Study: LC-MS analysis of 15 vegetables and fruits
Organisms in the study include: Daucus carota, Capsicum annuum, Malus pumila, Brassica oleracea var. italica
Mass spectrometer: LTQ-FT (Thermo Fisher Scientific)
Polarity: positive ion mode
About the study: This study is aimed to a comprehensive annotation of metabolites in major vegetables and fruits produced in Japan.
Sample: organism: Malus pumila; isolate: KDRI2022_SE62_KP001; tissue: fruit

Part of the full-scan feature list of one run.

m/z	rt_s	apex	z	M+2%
671.964	4009	2.6e4	-	-
843.096	4013	2.7e4	-	-
747.089	4013	2.6e4	-	-
610.566	4013	2.0e4	-	-
690.535	4013	2.0e4	-	-
692.547	4016	1.6e4	-	-
959.675	4016	1.6e4	-	-
967.429	4020	1.7e4	-	-
414.041	4023	6.5e3	-	-
373.238	4027	1.0e4	-	-
1124.110	4039	1.2e4	-	-
344.269	4043	7.8e3	-	-
250.208	4043	4.4e3	-	-
390.267	4050	1.1e4	-	-
397.233	4054	1.3e4	-	-
964.836	4058	1.9e4	-	-
392.285	4058	9.4e3	-	-
342.252	4058	7.0e3	-	-
385.183	4062	1.0e4	-	-
843.096	4066	2.8e4	-	-
964.825	4075	2.1e4	-	-
562.952	4087	1.3e4	-	-
246.134	4087	6.1e3	-	-
271.188	4091	9.7e3	-	-
352.250	4095	1.5e4	-	-
613.692	4099	1.7e4	-	-
397.225	4099	1.2e4	-	-
750.205	4103	3.2e4	-	-
967.437	4103	1.5e4	-	-
239.212	4112	7.0e3	-	-
382.245	4117	1.1e4	-	-
196.017	4117	8.4e3	-	-
266.232	4124	4.5e3	-	-
383.259	4149	1.7e4	-	-
747.088	4153	2.6e4	-	-
373.239	4163	1.0e4	-	-
750.204	4167	3.3e4	-	-
325.254	4172	9.7e3	-	-
610.566	4177	2.2e4	-	-
751.774	4177	1.2e4	-	-
